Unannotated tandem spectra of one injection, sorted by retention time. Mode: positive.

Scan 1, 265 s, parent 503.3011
133.1034:807,
157.1011:864,
159.1156:990,
173.1314:980,
187.1483:768,
191.1083:936,
203.1443:990,
213.1266:999,
467.3049:820,
485.2930:995

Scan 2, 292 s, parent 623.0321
393.9712:231,
413.9781:166,
415.9730:128,
455.9896:173,
475.9928:236,
477.9895:409,
540.0058:999,
541.0073:120,
558.0164:351,
623.0311:903

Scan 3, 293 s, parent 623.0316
331.9552:142,
393.9699:222,
415.9727:140,
455.9879:209,
475.9926:260,
477.9893:422,
540.0064:999,
541.0092:134,
558.0171:335,
623.0316:907

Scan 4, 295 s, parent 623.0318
351.9601:114,
393.9699:242,
413.9768:158,
415.9742:137,
455.9866:227,
475.9944:211,
477.9874:430,
540.0060:982,
558.0154:364,
623.0319:999

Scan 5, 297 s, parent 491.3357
105.0713:101,
121.1012:154,
133.1007:195,
135.1174:137,
137.1339:202,
145.1024:158,
173.1337:152,
183.1174:98,
187.1464:159,
491.3329:999

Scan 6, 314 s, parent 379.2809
95.0828:150,
109.0673:129,
119.0894:91,
153.0904:91,
169.1215:124,
183.0215:84,
227.1447:130,
270.1528:93,
361.2828:144,
379.2844:999

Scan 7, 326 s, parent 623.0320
331.9544:123,
393.9703:239,
413.9771:136,
415.9715:141,
455.9865:206,
475.9927:244,
477.9888:351,
540.0059:999,
558.0173:370,
623.0316:910

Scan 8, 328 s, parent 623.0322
331.9532:119,
393.9695:206,
413.9763:159,
415.9716:136,
455.9874:206,
475.9912:248,
477.9899:349,
540.0057:999,
558.0164:297,
623.0315:928

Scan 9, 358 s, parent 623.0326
331.9542:116,
393.9708:246,
413.9776:191,
415.9723:132,
455.9865:208,
475.9932:229,
477.9893:395,
540.0056:999,
558.0159:325,
623.0317:864

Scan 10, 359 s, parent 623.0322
331.9533:142,
393.9687:251,
413.9765:153,
415.9728:200,
455.9865:216,
475.9907:260,
477.9891:376,
540.0055:999,
558.0166:335,
623.0322:909

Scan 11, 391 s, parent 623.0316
331.9535:141,
393.9699:276,
413.9767:151,
415.9727:173,
455.9877:206,
475.9938:253,
477.9887:433,
540.0054:999,
558.0168:348,
623.0311:967

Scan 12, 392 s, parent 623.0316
331.9525:164,
393.9698:301,
413.9765:151,
455.9865:212,
475.9935:273,
477.9877:438,
540.0053:999,
541.0087:141,
558.0175:365,
623.0320:922

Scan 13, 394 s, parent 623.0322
393.9707:220,
413.9767:143,
415.9726:139,
455.9865:188,
475.9927:230,
477.9895:400,
540.0049:999,
541.0075:144,
558.0164:345,
623.0322:881

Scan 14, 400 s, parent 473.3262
107.0845:221,
161.1320:311,
163.1110:194,
173.1298:185,
177.1623:185,
187.1483:203,
189.1628:240,
191.1776:257,
203.1441:182,
473.3212:999

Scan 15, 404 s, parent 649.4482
109.1053:47,
113.0634:56,
121.0999:49,
245.1498:47,
261.1458:59,
263.1712:57,
271.1319:47,
467.3779:78,
647.4240:92,
649.4482:999

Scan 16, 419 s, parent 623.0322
393.9717:201,
413.9777:145,
415.9729:128,
455.9875:190,
475.9924:220,
477.9892:348,
540.0060:999,
558.0174:329,
607.2521:129,
623.0313:953

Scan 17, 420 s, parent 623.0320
475.9937:218,
477.9897:333,
530.2543:272,
540.0062:999,
546.2496:309,
547.2529:272,
558.0172:289,
606.2709:851,
607.2747:308,
623.0312:963

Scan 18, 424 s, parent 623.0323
331.9535:156,
393.9704:253,
413.9776:162,
415.9721:122,
455.9871:234,
475.9926:254,
477.9894:433,
540.0068:999,
558.0173:302,
623.0311:852

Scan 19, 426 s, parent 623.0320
393.9713:226,
413.9774:130,
415.9712:165,
455.9865:178,
475.9946:243,
477.9893:430,
540.0068:999,
541.0097:129,
558.0150:317,
623.0308:997

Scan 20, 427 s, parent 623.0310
393.9721:240,
413.9768:139,
415.9704:154,
455.9859:191,
475.9928:220,
477.9882:404,
540.0056:999,
541.0096:158,
558.0153:322,
623.0320:871

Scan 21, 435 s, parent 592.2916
163.1530:47,
184.0737:90,
487.2422:48,
515.2463:59,
532.2701:999,
533.2718:428,
534.2775:50,
551.3371:83,
560.2608:78,
592.2935:219

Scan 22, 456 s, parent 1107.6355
593.2744:999,
594.2798:391,
595.2827:111

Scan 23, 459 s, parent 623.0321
331.9538:138,
393.9706:155,
413.9738:129,
415.9709:143,
455.9885:161,
475.9924:196,
477.9904:321,
540.0061:999,
558.0165:291,
623.0322:918

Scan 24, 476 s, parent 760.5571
138.0924:172,
156.1021:55,
184.0732:999,
185.0763:52,
245.2258:65,
261.2235:67,
272.2592:178,
274.2525:78,
290.2485:95,
292.2608:67

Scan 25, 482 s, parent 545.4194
165.0891:26,
177.0906:20,
429.3708:21,
437.3410:999,
438.3429:692,
439.3482:123,
440.3529:28

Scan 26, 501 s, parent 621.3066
393.9700:125,
455.9864:115,
475.9940:139,
477.9904:204,
540.0063:548,
541.0088:84,
558.0185:188,
561.2861:376,
562.2885:122,
621.3071:999

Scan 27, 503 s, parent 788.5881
138.0924:144,
184.0732:999,
257.2279:111,
273.2197:74,
274.2517:85,
275.2365:69,
290.2473:170,
300.2903:196,
308.2575:118,
464.3737:68

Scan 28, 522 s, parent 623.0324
393.9713:227,
413.9801:128,
415.9713:134,
455.9868:215,
475.9940:271,
477.9898:418,
540.0064:976,
541.0095:137,
558.0157:363,
623.0325:999

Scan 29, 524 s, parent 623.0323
331.9543:111,
393.9700:179,
413.9746:109,
415.9727:123,
455.9899:179,
475.9938:181,
477.9897:312,
540.0068:904,
558.0178:284,
623.0323:999

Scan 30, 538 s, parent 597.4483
203.0699:25,
272.1425:10,
411.3614:266,
412.3668:79,
443.3488:39,
469.3651:17,
487.3773:59,
488.3813:23,
554.4258:21,
597.4478:999

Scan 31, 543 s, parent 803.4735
533.2549:414,
534.2570:196,
535.2636:38,
592.2687:396,
593.2748:999,
594.2787:384,
595.2825:90,
801.4578:430,
803.4720:204

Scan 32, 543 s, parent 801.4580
472.1509:36,
492.1764:57,
533.2542:415,
534.2559:174,
535.2622:38,
592.2676:354,
593.2747:999,
594.2774:349,
595.2814:77,
801.4576:480

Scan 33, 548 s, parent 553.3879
121.0983:58,
287.0915:999,
288.0952:150,
289.0945:79,
298.3412:40,
535.3787:55,
536.4001:76,
550.6244:334,
551.6294:209,
553.3838:510

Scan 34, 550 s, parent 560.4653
99.0476:502,
189.1658:761,
191.1779:506,
205.1927:506,
213.1690:462,
251.1251:673,
405.3501:871,
411.3650:484,
412.3734:550,
423.3691:999

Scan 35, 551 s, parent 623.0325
393.9711:204,
413.9779:171,
415.9724:145,
455.9849:151,
475.9907:206,
477.9899:380,
540.0057:999,
558.0162:311,
621.4464:570,
623.0320:920

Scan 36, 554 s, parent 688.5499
111.0440:62,
163.1112:81,
181.1224:999,
182.1252:114,
183.1374:116,
231.1015:61,
273.1855:52,
301.1794:467,
302.1845:79,
319.1898:112

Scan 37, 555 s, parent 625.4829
163.1113:100,
181.1227:326,
183.1364:82,
273.1836:55,
301.1793:147,
477.9911:77,
540.0036:154,
541.0101:55,
622.0284:999,
623.0325:356

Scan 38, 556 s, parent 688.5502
163.1127:94,
181.1224:768,
182.1256:92,
183.1383:214,
231.1016:167,
273.1868:120,
283.1688:131,
301.1802:999,
302.1822:182,
319.1926:177

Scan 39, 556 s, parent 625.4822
181.1232:146,
301.1802:93,
393.9706:61,
437.3390:232,
438.3467:68,
477.9894:82,
540.0074:148,
558.0159:84,
622.0281:999,
623.0325:418

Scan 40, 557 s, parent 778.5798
133.1009:34,
149.1337:28,
163.1464:23,
165.0874:24,
175.1489:27,
181.1223:31,
437.3350:36,
775.5851:38,
776.5790:29,
778.5794:999

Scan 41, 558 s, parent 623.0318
393.9718:224,
413.9771:173,
437.3405:213,
455.9852:272,
475.9934:286,
477.9887:510,
540.0062:999,
541.0089:148,
558.0163:369,
623.0318:864

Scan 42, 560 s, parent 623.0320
331.9533:148,
393.9728:231,
413.9779:201,
455.9886:266,
475.9933:274,
477.9895:448,
540.0052:927,
541.0070:144,
558.0185:326,
623.0338:999

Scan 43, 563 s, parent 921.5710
625.2657:999,
626.2694:349,
642.2648:182,
643.2733:491,
644.2804:209,
901.5453:139,
902.5519:123,
903.5598:156,
919.5513:140,
921.5717:217

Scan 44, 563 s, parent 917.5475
551.2661:475,
552.2686:294,
591.2587:317,
592.2628:228,
593.2740:469,
605.2408:303,
625.2659:999,
643.2792:523,
901.5430:434,
917.5508:254

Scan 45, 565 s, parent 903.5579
533.2541:324,
534.2560:140,
575.2635:176,
592.2656:333,
593.2725:999,
594.2778:243,
883.5357:121,
885.5524:133,
901.5411:315,
903.5565:511

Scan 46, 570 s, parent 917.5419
520.2483:390,
551.2632:999,
552.2704:781,
591.2601:328,
592.2661:422,
593.2712:956,
594.2773:306,
605.2402:359,
639.2785:387,
917.5521:462

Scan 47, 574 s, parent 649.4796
153.0924:27,
185.0612:34,
204.1130:192,
217.1571:34,
423.3601:30,
468.3571:245,
469.3620:122,
495.2677:32,
646.4957:36,
649.4769:999

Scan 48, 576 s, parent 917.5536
520.2497:477,
551.2649:999,
552.2687:710,
592.2680:357,
593.2777:724,
594.2801:277,
607.2545:303,
639.2801:569,
641.2347:278,
917.5436:416

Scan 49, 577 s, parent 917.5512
520.2438:377,
551.2632:905,
552.2720:758,
553.2693:212,
592.2645:239,
593.2737:551,
639.2812:394,
745.3537:999,
746.3600:403,
917.5514:664

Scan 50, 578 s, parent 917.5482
520.2448:230,
551.2667:999,
552.2712:583,
575.2563:200,
593.2793:449,
623.2551:188,
639.2793:482,
745.3566:612,
746.3597:348,
917.5471:754

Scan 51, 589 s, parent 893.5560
539.2406:999,
540.2444:339,
541.2458:49,
615.2596:119,
616.2562:77,
893.5567:160

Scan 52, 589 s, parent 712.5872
109.0991:87,
125.0979:119,
175.1494:145,
187.1519:76,
203.1799:74,
219.0990:60,
453.3356:999,
454.3369:230,
455.3474:84,
709.5990:71

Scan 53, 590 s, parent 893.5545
538.2336:21,
539.2418:999,
540.2444:426,
541.2455:60,
555.2307:25,
583.2345:26,
614.2539:32,
615.2554:188,
616.2609:122,
893.5511:128

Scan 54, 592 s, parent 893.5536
538.2352:26,
539.2414:999,
540.2441:394,
541.2509:59,
583.2247:43,
614.2544:28,
615.2574:196,
616.2623:67,
893.5549:164

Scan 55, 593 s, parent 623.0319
363.3235:234,
387.3608:492,
405.3738:801,
406.3724:217,
433.3713:388,
476.0016:210,
477.9885:260,
540.0007:825,
558.0154:380,
623.0320:999

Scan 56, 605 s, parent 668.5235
163.1126:317,
179.0685:72,
313.1792:224,
339.1577:172,
539.3760:195,
579.4815:104,
605.4553:999,
606.4590:378,
623.4672:223,
624.4780:119

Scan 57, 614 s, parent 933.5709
444.1941:233,
563.2259:274,
564.2330:124,
591.2206:304,
623.2479:999,
624.2514:274,
635.2848:357,
636.2822:107,
655.2788:580,
656.2812:239

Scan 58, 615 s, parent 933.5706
563.2225:472,
564.2300:319,
591.2207:375,
592.2271:197,
623.2455:999,
624.2516:380,
625.2622:198,
635.2936:200,
655.2724:884,
656.2810:325

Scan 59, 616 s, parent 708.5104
439.2034:171,
495.2654:936,
496.2691:288,
551.3278:999,
552.3316:354,
553.3327:78,
607.3901:784,
608.3938:365,
663.4527:458,
664.4549:197

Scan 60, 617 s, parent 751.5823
165.0914:84,
259.1728:110,
260.1780:269,
261.1833:999,
262.1830:154,
495.2654:118,
551.3278:83,
619.4769:87,
749.5558:124,
751.5828:413

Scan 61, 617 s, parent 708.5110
439.2036:188,
495.2654:999,
496.2682:306,
551.3278:914,
552.3318:310,
607.3903:679,
608.3934:251,
609.3967:63,
663.4523:335,
664.4564:179

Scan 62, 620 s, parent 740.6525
187.1403:60,
218.1619:38,
233.1911:46,
379.2964:44,
421.3477:999,
422.3482:279,
423.3571:57,
439.3579:388,
440.3596:126,
719.5852:42

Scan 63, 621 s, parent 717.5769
136.0938:60,
205.1610:72,
221.1936:61,
293.2074:84,
405.3483:62,
461.3388:334,
462.3465:84,
715.4581:58,
715.5690:86,
717.5759:999

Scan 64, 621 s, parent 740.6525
121.1056:75,
173.1301:57,
203.1835:59,
215.1523:96,
283.1989:54,
421.3465:999,
422.3504:302,
423.3614:73,
439.3563:488,
440.3587:185

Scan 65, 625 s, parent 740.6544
135.1176:53,
189.1610:79,
239.1834:57,
243.1726:35,
403.3387:41,
421.3461:999,
422.3468:336,
423.3544:51,
439.3595:302,
440.3612:118

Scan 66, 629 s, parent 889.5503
539.2391:997,
551.2350:383,
552.2294:200,
592.2639:211,
593.2745:999,
594.2734:435,
611.2509:816,
612.2515:275,
615.2557:262,
889.5456:552

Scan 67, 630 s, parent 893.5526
539.2427:999,
540.2450:332,
541.2462:44,
583.2272:35,
614.2462:29,
615.2573:321,
616.2590:94,
617.2683:42,
890.5500:33,
893.5504:188

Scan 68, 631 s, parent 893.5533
539.2415:999,
540.2417:334,
541.2505:77,
583.2274:29,
614.2378:31,
615.2582:293,
616.2563:112,
893.5555:245

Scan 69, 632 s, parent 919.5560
563.2654:235,
578.2874:481,
622.2800:404,
639.2847:329,
640.2844:260,
641.2889:267,
901.5406:329,
902.5479:251,
917.5721:227,
919.5601:999

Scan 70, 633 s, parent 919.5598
506.2610:284,
578.2831:499,
579.2631:323,
591.2579:245,
622.2762:273,
639.2806:534,
640.2844:314,
641.2956:268,
902.5526:341,
919.5585:999

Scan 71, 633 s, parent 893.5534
539.2396:999,
540.2446:317,
541.2428:73,
570.2569:24,
583.2262:41,
614.2568:25,
615.2570:335,
616.2647:107,
890.5467:26,
893.5519:271

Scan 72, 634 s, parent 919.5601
521.2542:339,
578.2850:334,
579.2639:759,
580.2629:399,
622.2763:454,
639.2844:929,
640.2867:527,
901.5436:368,
917.5776:683,
919.5591:999

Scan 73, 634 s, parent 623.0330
352.9456:215,
393.9644:287,
413.9803:369,
455.9878:325,
475.9947:209,
477.9997:237,
540.0020:999,
558.0129:613,
621.3986:216,
623.0353:985

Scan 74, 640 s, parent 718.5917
149.1420:65,
151.1095:98,
219.1646:60,
279.1916:76,
319.2196:107,
463.3484:61,
636.4911:80,
674.5232:71,
716.5802:89,
718.5963:999

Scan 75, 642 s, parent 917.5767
579.2553:757,
580.2604:425,
591.2609:926,
592.2581:251,
607.2513:659,
639.2794:873,
640.2769:285,
677.2914:313,
885.5568:524,
917.5781:999

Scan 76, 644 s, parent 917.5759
552.2656:281,
579.2597:679,
580.2640:438,
607.2500:499,
608.2596:298,
639.2820:999,
640.2792:378,
885.5545:513,
886.5506:236,
917.5765:752

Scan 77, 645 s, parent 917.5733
503.2441:348,
579.2551:633,
580.2653:275,
607.2529:668,
608.2504:283,
639.2814:999,
640.2954:386,
885.5467:447,
886.5546:460,
917.5828:757

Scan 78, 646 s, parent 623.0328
351.9591:176,
393.9709:449,
413.9758:460,
415.9779:201,
475.9933:195,
477.9806:286,
540.0008:868,
541.0137:155,
558.0106:340,
623.0325:999

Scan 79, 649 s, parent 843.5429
189.1284:60,
203.1808:57,
503.2449:480,
504.2456:160,
521.2498:61,
522.2562:86,
565.2463:999,
566.2448:261,
567.2362:54,
843.5448:122

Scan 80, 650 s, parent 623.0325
125.9907:146,
393.9729:426,
415.9779:308,
455.9821:185,
457.9786:206,
475.9948:565,
477.9866:426,
540.0051:798,
558.0126:559,
623.0305:999

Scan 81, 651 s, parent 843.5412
145.1014:45,
217.1947:47,
503.2406:519,
504.2467:94,
505.2204:49,
521.2511:91,
522.2574:82,
565.2443:999,
566.2473:443,
567.2614:65

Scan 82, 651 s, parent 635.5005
95.0904:54,
97.1009:38,
310.1851:43,
421.3521:38,
445.3365:67,
617.4899:999,
618.4927:335,
618.6165:38,
619.4919:140,
635.5049:482

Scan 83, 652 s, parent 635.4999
159.1196:35,
175.1482:66,
195.1376:53,
222.1210:36,
445.3489:59,
617.4915:999,
618.4879:518,
619.4955:115,
633.4857:60,
635.5054:309

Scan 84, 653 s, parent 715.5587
120.9685:62,
125.0982:53,
147.1227:50,
175.1491:53,
195.1209:55,
291.1948:109,
293.2129:519,
294.2192:104,
713.6046:62,
715.5569:999

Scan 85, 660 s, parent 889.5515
533.2250:166,
575.2593:100,
592.2739:117,
593.2369:999,
594.2520:414,
611.2531:623,
612.2664:120,
869.5575:99,
887.5623:264,
889.5553:80

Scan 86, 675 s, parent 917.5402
115.9614:52,
173.0908:42,
562.2146:84,
579.2385:75,
621.2317:357,
622.2460:54,
623.2514:59,
639.2427:999,
640.2509:258,
917.5394:167

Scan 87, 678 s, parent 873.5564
503.2481:26,
535.2356:468,
536.2392:220,
537.2474:41,
593.2706:33,
594.2487:226,
595.2578:999,
596.2581:363,
597.2659:57,
873.5540:408

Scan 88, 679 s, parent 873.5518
535.2339:647,
536.2369:322,
537.2426:58,
563.2230:21,
593.2736:26,
594.2502:360,
595.2550:999,
596.2590:338,
597.2562:84,
873.5521:513

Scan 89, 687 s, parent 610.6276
281.2980:325,
282.2789:999,
283.2822:163,
299.3058:533,
309.3239:278,
310.3104:863,
311.3125:113,
327.3362:295,
328.3398:100,
565.5646:100

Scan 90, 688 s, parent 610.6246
281.2922:247,
282.2792:999,
283.2831:204,
299.3071:375,
300.3098:114,
309.3263:225,
310.3103:941,
311.3152:142,
327.3384:316,
565.5679:164

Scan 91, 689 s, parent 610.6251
281.2943:202,
282.2797:993,
283.2850:157,
299.3047:375,
300.3070:92,
309.3266:193,
310.3122:999,
311.3144:134,
327.3385:278,
328.3423:91

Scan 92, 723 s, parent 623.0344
331.9553:196,
351.9573:150,
413.9750:135,
415.9676:199,
455.9824:142,
475.9927:191,
477.9942:155,
540.0060:730,
558.0116:244,
623.0306:999

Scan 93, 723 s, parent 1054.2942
167.0558:285,
225.0436:286,
239.0950:491,
281.0483:154,
299.0610:854,
300.0597:230,
355.0699:999,
356.0695:374,
359.0246:338,
429.0865:350

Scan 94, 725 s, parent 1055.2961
167.0555:223,
225.0439:309,
239.0945:791,
240.1005:187,
299.0615:691,
355.0677:999,
356.0709:311,
359.0266:448,
373.0777:196,
429.0881:372

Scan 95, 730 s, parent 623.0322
331.9539:179,
393.9699:224,
413.9774:160,
415.9702:183,
455.9875:185,
475.9938:182,
477.9870:408,
540.0054:905,
558.0146:314,
623.0318:999

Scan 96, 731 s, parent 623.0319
393.9698:246,
413.9796:99,
415.9711:134,
455.9878:145,
475.9940:265,
477.9884:307,
540.0056:966,
541.0058:115,
558.0186:264,
623.0350:999

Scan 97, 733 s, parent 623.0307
393.9723:234,
413.9747:222,
415.9752:208,
455.9903:162,
475.9921:202,
477.9912:320,
540.0056:999,
541.0078:113,
558.0186:293,
623.0295:795

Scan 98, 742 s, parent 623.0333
331.9540:169,
393.9706:251,
413.9788:206,
415.9736:124,
455.9874:198,
475.9938:253,
477.9895:459,
540.0052:999,
558.0151:281,
623.0334:906

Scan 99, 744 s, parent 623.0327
393.9700:203,
413.9785:124,
415.9719:141,
455.9866:221,
475.9929:203,
477.9902:373,
540.0062:964,
541.0090:139,
558.0181:393,
623.0322:999

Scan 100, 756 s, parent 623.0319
393.9701:223,
413.9771:144,
415.9716:134,
455.9882:168,
475.9932:254,
477.9885:352,
540.0057:999,
541.0091:115,
558.0156:310,
623.0313:868

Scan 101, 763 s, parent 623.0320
393.9713:235,
413.9761:146,
415.9720:158,
455.9868:217,
475.9931:239,
477.9885:383,
540.0060:999,
541.0086:124,
558.0163:309,
623.0316:952

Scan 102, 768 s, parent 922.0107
266.9114:103,
279.0256:67,
622.0132:145,
660.8590:72,
677.9963:93,
680.7029:84,
686.9786:89,
748.9622:65,
752.0020:81,
922.0146:999

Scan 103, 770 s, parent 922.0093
230.8911:64,
434.9637:64,
499.2809:73,
577.2669:83,
618.4891:67,
622.0244:277,
623.0228:82,
713.5358:71,
751.5350:84,
922.0138:999

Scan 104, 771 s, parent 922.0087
266.9298:74,
310.9270:73,
511.2950:68,
552.0083:99,
622.0369:125,
629.1096:89,
784.5613:76,
820.2618:69,
831.2159:81,
922.0098:999

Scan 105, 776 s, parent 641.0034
189.1351:290,
201.8338:245,
330.9460:220,
345.2237:216,
375.2212:245,
376.8653:232,
499.7048:404,
570.9969:253,
602.0261:999,
622.0490:530

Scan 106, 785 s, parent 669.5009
286.9402:30,
375.2060:30,
393.9675:49,
455.9834:41,
475.9927:73,
540.0042:102,
602.0234:37,
622.0266:999,
623.0297:189,
624.0314:72

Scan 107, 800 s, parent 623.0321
331.9536:129,
393.9709:259,
413.9764:147,
415.9728:126,
455.9882:166,
475.9937:252,
477.9892:375,
540.0064:999,
558.0169:346,
623.0320:853

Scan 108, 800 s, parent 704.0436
224.0629:68,
227.0387:56,
253.9658:62,
376.8638:49,
469.8304:49,
535.0063:52,
602.0065:61,
622.0108:59,
644.0115:999,
645.0218:170

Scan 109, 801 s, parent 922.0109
136.0006:54,
227.1629:83,
255.0931:55,
283.0572:78,
317.0554:61,
573.7388:67,
622.0286:58,
690.9731:55,
789.9763:61,
922.0160:999

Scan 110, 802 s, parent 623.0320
393.9705:229,
413.9758:125,
415.9734:155,
455.9863:166,
475.9926:223,
477.9879:365,
540.0058:999,
541.0078:118,
558.0154:331,
623.0319:867

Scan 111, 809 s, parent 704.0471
211.1385:62,
568.8611:50,
582.0210:68,
622.0443:65,
627.2366:68,
644.0129:999,
645.0081:141,
646.0274:55,
685.9565:71

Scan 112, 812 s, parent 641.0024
208.1283:215,
252.9406:277,
279.1162:369,
399.0616:254,
434.0149:223,
446.9281:280,
526.6774:269,
593.9677:234,
602.0193:999,
622.0096:227

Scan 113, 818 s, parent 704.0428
361.0213:61,
393.9660:60,
465.0139:53,
483.0162:54,
581.7108:49,
582.0340:83,
602.0021:66,
622.0385:57,
644.0111:999,
645.0167:133

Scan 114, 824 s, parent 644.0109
249.0786:59,
268.9327:58,
388.1660:72,
404.9807:80,
405.0840:69,
442.9667:67,
517.9979:57,
582.0082:66,
602.0223:191,
644.0056:999

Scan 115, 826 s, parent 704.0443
287.1238:76,
415.9729:62,
424.9259:65,
521.9293:81,
602.0064:159,
602.0451:102,
622.0300:82,
644.0121:999,
645.0110:95,
697.9809:61

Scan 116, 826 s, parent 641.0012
135.0014:266,
328.9980:276,
354.9142:354,
362.9026:315,
401.0033:340,
414.7825:340,
478.9914:344,
571.9492:354,
582.0187:374,
602.0250:999

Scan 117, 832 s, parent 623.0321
393.9716:235,
413.9776:153,
415.9724:157,
455.9879:220,
475.9938:240,
477.9897:384,
540.0064:999,
541.0085:127,
558.0176:346,
623.0321:898

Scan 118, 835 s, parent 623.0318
393.9687:244,
413.9771:153,
415.9738:128,
455.9872:214,
475.9931:242,
477.9897:422,
540.0062:999,
541.0095:140,
558.0167:336,
623.0318:927

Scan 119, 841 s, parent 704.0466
160.9891:68,
252.1641:63,
438.1090:73,
481.9801:55,
602.0294:151,
644.0145:999,
645.0165:153,
645.0660:54

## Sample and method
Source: Atta texana
MS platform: maXis
Study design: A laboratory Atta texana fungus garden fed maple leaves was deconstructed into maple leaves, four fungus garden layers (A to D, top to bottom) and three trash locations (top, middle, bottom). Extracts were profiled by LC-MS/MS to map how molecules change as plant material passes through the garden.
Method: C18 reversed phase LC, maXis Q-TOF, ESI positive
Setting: fungus garden layer D
Extract: dichloromethane-methanol (2:1)
Material: fungus garden
Project: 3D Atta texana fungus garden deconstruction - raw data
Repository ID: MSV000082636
